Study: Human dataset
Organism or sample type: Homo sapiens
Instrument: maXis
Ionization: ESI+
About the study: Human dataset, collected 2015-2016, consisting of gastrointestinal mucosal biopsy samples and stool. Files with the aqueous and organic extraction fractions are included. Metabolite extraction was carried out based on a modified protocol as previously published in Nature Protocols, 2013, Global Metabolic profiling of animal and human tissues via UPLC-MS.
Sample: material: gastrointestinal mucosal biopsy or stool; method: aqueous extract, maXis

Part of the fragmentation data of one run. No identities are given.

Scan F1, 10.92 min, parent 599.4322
strong (>30%): 319.193 337.204
medium (5-30%): 320.198 321.225 338.209 355.215
weak (<5%): 111.114 128.983 161.184 170.019 188.001 188.230 203.917 241.144 255.163 293.216 303.221 319.000 319.112 319.361 321.194 323.182 328.672 335.192 337.272 339.202 342.311 378.226 485.059 558.040

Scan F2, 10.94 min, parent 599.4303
strong (>30%): 319.194 337.205
medium (5-30%): 303.221 320.199 338.205 343.196 355.218
weak (<5%): 124.079 128.065 128.990 131.868 154.028 188.052 197.044 225.938 228.094 243.933 244.135 264.145 276.235 283.751 285.958 292.198 309.197 319.387 323.124 337.286 339.214 341.303 344.196 356.220 402.033 409.216 450.242 473.153 497.272

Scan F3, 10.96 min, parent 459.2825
strong (>30%): 191.007 319.195 337.201 459.283
medium (5-30%): 112.997 115.917 124.891 150.944 157.022 166.077 169.021 177.164 181.916 182.010 192.000 193.061 205.123 217.000 223.105 224.991 241.948 282.175 305.241 320.996 324.996 339.098 347.101 361.213 365.308 366.806 367.315 401.095 401.718 419.123 427.249 457.354

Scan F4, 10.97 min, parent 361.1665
strong (>30%): 150.978 154.998 164.996 319.190 320.195 337.202 338.204
medium (5-30%): 97.965 121.012 126.980 131.000 132.005 140.987 152.987 152.996 165.021 167.003 169.010 170.993 176.995 178.021 181.012 181.037 185.010 187.006 189.010 191.006 192.994 193.031 209.010 211.026 223.028 229.034 252.075 255.140 264.058

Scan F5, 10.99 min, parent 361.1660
strong (>30%): 319.194 320.196 337.202 338.205
medium (5-30%): 128.987 131.055 137.005 139.001 140.981 145.963 149.116 150.980 163.006 165.013 167.012 169.001 169.045 171.006 175.038 176.986 179.036 185.013 187.007 202.995 204.016 211.024 215.023 218.054 219.017 223.021 225.012 229.040 266.076 291.273 321.225 343.193

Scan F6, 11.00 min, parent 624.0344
strong (>30%): 622.029
medium (5-30%): 343.193 477.990 540.005 558.018
weak (<5%): 361.203 393.971 413.977 455.989 475.995 624.029

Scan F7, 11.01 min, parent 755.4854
strong (>30%): 475.250
medium (5-30%): 110.068 120.080 129.069 150.947 167.078 168.960 186.966 187.104 221.150 224.984 234.039 251.084 262.966 369.016 418.796 421.068 433.185 441.250 443.228 445.231 447.724 457.219 461.233 473.235 476.248 476.753 477.269 483.281 491.228 493.117 493.253 499.311 507.384 681.365 718.349

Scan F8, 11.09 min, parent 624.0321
strong (>30%): 622.029
medium (5-30%): 477.989 540.005
weak (<5%): 331.955 343.193 393.970 413.974 415.972 455.985 475.995 541.011 558.016 624.032

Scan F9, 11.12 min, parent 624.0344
strong (>30%): 622.029
medium (5-30%): 477.990 540.006 558.015
weak (<5%): 331.953 393.970 413.977 455.987 475.994 624.032

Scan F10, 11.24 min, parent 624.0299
strong (>30%): 622.029
medium (5-30%): 477.988 540.006
weak (<5%): 393.970 415.970 455.987 475.990 558.014 624.030

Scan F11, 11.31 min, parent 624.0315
strong (>30%): 622.029
medium (5-30%): 477.990 540.005 558.017
weak (<5%): 393.970 415.973 455.986 475.991 624.033

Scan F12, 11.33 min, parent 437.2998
strong (>30%): 112.999 169.025
medium (5-30%): 93.070 94.987 109.103 111.114 123.115 126.977 132.990 137.139 168.918 169.156 170.027 171.033 174.999 183.051 185.010 193.193 209.079 214.918 217.158 228.046 247.809 273.096 278.964 281.991 285.141 285.165 307.114 311.160 319.187 323.225 349.184 364.082 394.170 435.255
